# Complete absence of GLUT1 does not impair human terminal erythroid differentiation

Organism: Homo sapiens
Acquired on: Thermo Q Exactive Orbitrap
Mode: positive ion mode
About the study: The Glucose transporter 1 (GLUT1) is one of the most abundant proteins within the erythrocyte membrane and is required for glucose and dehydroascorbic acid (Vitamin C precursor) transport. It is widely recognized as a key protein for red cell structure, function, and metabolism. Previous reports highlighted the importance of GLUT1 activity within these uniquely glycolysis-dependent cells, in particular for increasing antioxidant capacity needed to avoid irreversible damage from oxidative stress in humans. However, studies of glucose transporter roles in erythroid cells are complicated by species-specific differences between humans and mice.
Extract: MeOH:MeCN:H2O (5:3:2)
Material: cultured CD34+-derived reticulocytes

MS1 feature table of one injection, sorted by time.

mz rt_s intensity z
176.9592 233 5.9e4 -
100.0761 233 5.8e4 -
197.9798 233 5.5e4 -
191.9619 233 4.9e4 -
461.8139 233 4.7e4 -
274.8572 233 1.8e5 -
132.9302 233 1.3e5 -
300.8967 233 1.3e5 -
387.8138 233 8.5e4 -
199.0293 233 7.9e4 -
275.1062 233 5.4e4 -
153.9590 233 1.7e5 -
310.8547 233 1.4e5 -
224.1278 233 7.3e4 -
779.4269 233 2.2e5 -
714.7246 233 2.0e5 -
294.8625 233 1.2e5 -
145.0351 233 4.2e4 -
308.8574 234 2.3e5 -
139.9972 234 2.3e5 -
143.0395 234 2.2e5 -
420.7874 234 2.0e5 -
114.9716 234 2.5e5 -
299.9123 234 1.8e5 -
285.3993 234 1.3e5 -
779.8814 234 8.3e4 -
273.8914 234 8.2e4 -
129.9516 234 7.4e4 -
166.4865 234 1.7e5 -
714.5578 234 9.8e4 -
295.9180 234 6.8e4 -
110.0518 234 5.4e4 -
156.9658 235 5.8e4 -
151.9374 235 1.8e5 -
98.0166 235 1.7e5 -
81.9996 235 1.5e5 -
248.8623 235 1.4e5 -
230.8898 235 1.3e5 -
81.9383 235 1.2e5 -
160.9644 235 1.1e5 -
116.9766 235 5.9e4 -
261.8886 235 5.3e4 -
147.9837 235 5.0e4 -
275.8646 235 2.0e5 -
138.9590 235 1.6e5 -
184.9892 235 1.4e5 -
337.8511 235 1.3e5 -
857.2679 235 1.2e5 -
135.9922 235 1.2e5 -
264.8861 235 1.2e5 -
314.8495 235 1.1e5 -
94.5474 235 1.0e5 -
395.7953 235 1.0e5 -
130.5334 236 2.5e5 -
258.8860 236 2.2e5 -
301.8868 236 1.4e5 -
90.9039 236 1.3e5 -
80.0503 236 1.1e5 -
201.9908 236 9.9e4 -
366.7977 236 8.6e4 -
582.6569 236 7.7e4 -
495.7202 236 7.3e4 -
199.0007 236 5.7e4 -
316.8911 236 1.7e5 -
98.9698 236 1.2e5 -
372.7351 236 1.2e5 -
105.5202 236 1.2e5 -
83.4988 236 1.1e5 -
290.8870 236 1.0e5 -
67.9358 236 6.7e4 -
283.8982 236 6.1e4 -
374.7323 236 5.4e4 -
123.9486 236 5.0e4 -
204.9409 236 1.9e5 -
316.7967 236 1.3e5 -
133.9745 236 9.2e4 -
99.9697 236 7.4e4 -
70.9587 236 6.5e4 -
92.0375 236 5.6e4 -
224.0115 237 2.3e5 -
68.4905 237 2.3e5 -
464.7221 237 2.1e5 -
143.9626 237 1.7e5 -
172.8626 237 1.4e5 -
313.9285 237 1.3e5 -
108.5236 237 1.1e5 -
357.8232 237 8.3e4 -
170.9851 237 7.1e4 -
201.8650 237 7.0e4 -
157.9738 237 1.7e5 -
392.7923 237 6.8e4 -
467.7460 237 5.2e4 -
89.0032 237 1.3e5 -
102.0134 237 9.1e4 -
213.9461 237 7.6e4 -
110.9644 237 6.8e4 -
462.7268 237 6.0e4 -
714.7269 237 5.7e4 -
354.7685 238 2.5e5 -
295.8703 238 2.5e5 -
247.9430 238 2.4e5 -
89.0036 238 2.3e5 -
234.9563 238 2.2e5 -
142.9557 238 2.0e5 -
190.9435 238 1.8e5 -
129.9586 238 1.7e5 -
126.9556 238 1.6e5 -
153.9981 238 1.6e5 -
133.9746 238 1.4e5 -
133.9600 238 1.4e5 -
218.8674 238 1.4e5 -
243.3953 238 1.3e5 -
331.9146 238 1.3e5 -
132.9331 238 1.3e5 -
96.0115 238 1.2e5 -
278.8615 238 1.2e5 -
250.3848 238 1.2e5 -
505.7490 238 1.0e5 -
454.6936 238 1.0e5 -
255.9387 238 9.3e4 -
257.8985 238 8.8e4 -
356.7661 238 8.5e4 -
118.9429 238 8.3e4 -
404.8157 238 7.8e4 -
364.7974 238 7.7e4 -
234.3901 238 7.7e4 -
297.0824 238 7.5e4 -
224.1280 238 7.4e4 -
69.4970 238 7.4e4 -
173.0008 238 7.1e4 -
108.5249 238 7.0e4 -
168.9877 238 6.1e4 -
68.4913 238 5.9e4 -
413.7613 238 5.2e4 -
336.8025 238 1.4e5 -
466.7233 238 6.6e4 -
236.8334 238 1.9e5 -
162.4718 238 1.8e5 -
193.4330 238 1.1e5 -
306.8941 238 1.1e5 -
245.8548 238 7.7e4 -
87.5053 238 7.7e4 -
160.9694 238 7.4e4 -
332.9107 238 6.9e4 -
167.9819 238 5.4e4 -
92.0069 239 2.5e5 -
247.8637 239 1.5e5 -
165.9942 239 1.2e5 -
166.9830 239 1.1e5 -
262.8774 239 1.1e5 -
132.9748 239 8.7e4 -
254.8440 239 7.1e4 -
156.8675 239 6.9e4 -
227.9826 239 5.1e4 -
119.9572 239 2.4e5 -
70.9427 239 2.1e5 -
291.8843 239 1.8e5 -
132.9776 239 7.7e4 -
136.9663 239 6.9e4 -
129.9524 239 6.0e4 -
127.9797 239 5.9e4 -
117.9800 239 5.5e4 -
109.9620 239 1.0e5 -
127.9722 240 2.4e5 -
145.9733 240 1.7e5 -
175.9567 240 7.2e4 -
109.9893 240 6.3e4 -
88.0110 240 5.1e4 -
300.9204 240 2.4e5 -
123.9645 240 2.1e5 -
197.0006 240 1.9e5 -
145.9853 240 1.9e5 -
105.9541 240 1.8e5 -
193.9889 240 1.8e5 -
133.9745 240 1.8e5 -
156.9941 240 1.5e5 -
244.9072 240 1.4e5 -
87.5064 240 1.3e5 -
135.9700 240 1.2e5 -
109.9697 240 1.2e5 -
124.9777 240 1.2e5 -
98.9726 240 1.1e5 -
140.9811 240 1.1e5 -
327.9183 240 9.5e4 -
261.8943 240 8.8e4 -
536.1644 240 7.9e4 -
245.8652 240 7.8e4 -
94.9662 240 7.6e4 -
147.9835 240 7.1e4 -
163.9647 240 7.0e4 -
243.8991 240 6.1e4 -
101.0120 240 1.0e5 -
184.4277 240 8.7e4 -
168.9985 240 7.4e4 -
123.9485 240 6.8e4 -
127.9612 241 2.4e5 -
161.9694 241 2.2e5 -
152.4891 241 1.5e5 -
102.5360 241 1.2e5 -
160.9725 241 1.2e5 -
